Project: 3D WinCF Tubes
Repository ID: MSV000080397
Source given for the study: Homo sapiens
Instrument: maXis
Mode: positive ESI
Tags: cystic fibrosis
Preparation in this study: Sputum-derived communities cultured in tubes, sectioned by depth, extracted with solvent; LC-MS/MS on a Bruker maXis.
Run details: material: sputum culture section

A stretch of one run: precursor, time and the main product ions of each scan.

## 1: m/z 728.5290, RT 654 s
86.090,254;95.084,109;151.093,103;184.070,191;207.098,143;235.096,214;251.090,119;279.082,999;280.093,149;297.098,187;353.153,410;409.213,146;449.210,133;521.604,108;542.492,147;589.512,115;590.540,109;666.485,211;700.498,111;725.555,111;726.559,118;728.526,166

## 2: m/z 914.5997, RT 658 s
170.962,126;200.118,145;226.947,138;229.132,145;252.880,186;262.979,134;318.863,126;351.099,129;363.159,176;376.180,138;378.190,384;413.190,141;419.188,210;424.250,138;548.325,134;643.452,219;854.566,191;858.593,141;894.759,141;911.756,157;912.645,150;914.593,999

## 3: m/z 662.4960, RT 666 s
87.038,84;89.059,97;97.099,90;124.079,87;130.096,92;133.081,86;154.954,79;207.042,92;264.267,158;269.179,82;300.865,101;309.166,83;311.186,86;420.295,176;420.435,80;438.245,141;439.240,102;550.372,430;601.441,114;659.500,140;660.644,178;662.496,999

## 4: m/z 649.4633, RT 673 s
149.055,39;150.061,56;195.062,76;211.046,32;213.073,195;214.074,90;288.158,34;311.079,32;365.187,73;423.198,53;477.313,84;479.327,38;535.322,143;536.332,105;537.342,77;538.341,61;557.032,33;589.445,222;590.444,95;646.626,65;647.448,937;649.464,999

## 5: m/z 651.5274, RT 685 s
162.043,121;163.109,119;164.074,121;179.068,161;189.050,115;190.116,133;192.137,410;193.130,152;220.096,310;225.075,460;234.115,180;236.123,329;243.083,163;262.104,560;264.122,999;264.262,241;280.116,234;282.131,165;282.283,124;283.137,180;648.457,196;649.459,184

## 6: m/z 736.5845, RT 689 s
86.092,129;101.067,999;111.132,133;125.089,154;153.116,129;164.004,163;184.070,937;185.071,208;235.235,137;262.145,264;271.231,150;288.123,135;290.139,148;308.143,360;320.152,135;363.254,159;440.374,152;489.311,141;490.516,135;597.476,234;668.583,156;733.541,197

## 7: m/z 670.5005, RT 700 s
87.039,38;123.111,34;175.075,33;205.133,41;221.112,38;225.073,41;239.088,74;276.122,33;277.125,75;293.038,34;334.123,38;428.290,32;446.254,56;447.253,53;490.081,34;497.383,35;558.375,197;559.374,41;560.377,64;668.593,44;668.627,49;670.501,999

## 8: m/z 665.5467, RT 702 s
87.052,101;117.090,86;132.097,103;134.927,100;135.075,115;147.112,119;151.069,91;173.082,139;175.125,101;202.121,155;204.136,646;205.143,100;232.134,98;233.136,108;244.083,93;264.263,95;264.797,89;276.119,999;277.124,170;294.130,462;406.249,100;549.388,98

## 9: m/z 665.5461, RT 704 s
102.074,73;121.063,69;147.117,60;169.838,71;174.126,94;176.110,67;199.054,72;202.118,94;204.135,479;205.139,103;232.133,62;236.154,67;248.127,118;249.121,82;250.139,96;276.122,999;277.123,152;294.129,321;296.149,57;318.175,56;334.139,67;662.516,61

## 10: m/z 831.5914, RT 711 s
124.083,241;125.082,165;131.032,140;132.101,124;169.080,131;184.072,276;233.175,119;234.078,126;235.089,145;281.071,122;283.088,126;285.093,209;297.063,119;307.074,179;309.078,156;366.260,138;404.932,138;429.091,124;477.327,122;769.484,142;797.572,172;831.587,999

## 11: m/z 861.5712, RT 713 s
132.038,158;199.069,180;272.720,166;293.169,252;311.109,514;351.105,153;352.119,166;363.175,148;367.186,153;389.055,178;409.256,158;430.201,183;580.447,257;613.471,183;746.474,171;793.482,156;801.545,151;803.567,218;857.621,190;858.617,356;859.617,166;861.569,999

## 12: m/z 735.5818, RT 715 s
65.914,137;97.101,118;155.097,139;184.069,999;199.149,122;251.130,133;273.251,106;280.129,120;285.139,118;353.260,118;363.265,146;391.256,394;392.260,159;409.277,146;416.393,120;430.254,111;521.390,472;522.392,160;624.465,184;624.518,129;667.432,115;735.580,108

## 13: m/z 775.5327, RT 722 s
97.091,65;119.134,74;146.987,77;155.008,74;175.067,70;184.067,144;243.239,62;267.084,149;267.177,68;268.083,70;275.206,66;285.093,112;295.158,84;317.144,69;453.292,69;465.429,77;595.472,92;663.411,111;675.546,69;721.482,102;773.636,99;775.533,999

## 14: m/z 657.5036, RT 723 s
173.149,63;185.882,70;222.183,75;242.975,68;256.909,60;257.961,57;261.225,57;266.255,57;311.294,64;319.222,150;319.261,61;322.258,70;374.193,69;376.247,86;377.266,79;418.261,60;419.258,69;516.289,61;517.418,70;570.564,124;655.486,100;657.505,999

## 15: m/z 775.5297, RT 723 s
90.975,96;165.946,83;184.068,207;199.062,98;222.877,92;245.075,112;267.084,164;268.993,85;285.091,226;307.079,99;326.092,148;341.154,155;341.185,96;584.470,94;597.501,112;606.380,96;659.503,91;694.986,85;771.607,91;772.814,101;773.569,105;775.528,999

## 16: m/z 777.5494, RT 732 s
107.040,184;146.980,498;170.113,164;184.068,184;192.008,173;230.984,170;239.099,158;290.139,181;315.028,155;337.235,219;448.340,161;479.324,158;575.506,161;597.495,190;598.502,202;630.570,196;721.480,389;774.503,158;774.607,193;775.537,812;775.616,371;777.555,999

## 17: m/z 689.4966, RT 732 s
121.099,169;132.058,171;153.089,145;169.084,140;178.111,164;197.077,149;239.053,206;241.060,142;280.822,137;297.133,166;465.240,228;475.359,176;576.617,164;577.369,309;578.373,264;578.466,135;586.444,184;599.577,145;623.467,135;686.543,198;687.562,228;689.498,999

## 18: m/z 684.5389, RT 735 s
149.060,121;150.060,121;174.147,121;177.052,404;178.062,115;182.216,160;193.050,140;195.065,129;211.060,204;219.097,117;221.046,139;239.054,999;295.115,277;298.140,127;313.135,125;314.126,142;402.260,117;461.098,127;465.233,119;517.327,115;552.331,131;577.376,156

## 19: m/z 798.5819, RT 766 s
155.141,138;181.048,154;191.999,129;221.143,114;232.183,129;259.159,116;276.027,127;287.148,129;327.150,152;331.125,123;353.124,114;405.191,132;421.265,116;554.050,134;659.587,127;662.531,154;697.643,129;727.506,116;732.554,116;743.571,120;795.516,192;798.589,999

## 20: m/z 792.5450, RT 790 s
124.084,359;126.093,165;127.120,144;130.092,275;164.003,455;184.070,999;185.070,271;186.075,150;352.279,177;542.504,136;605.552,221;606.556,156;607.375,142;611.477,163;666.495,236;725.558,304;726.560,156;735.444,181;747.481,142;788.617,177;789.508,213;790.527,282
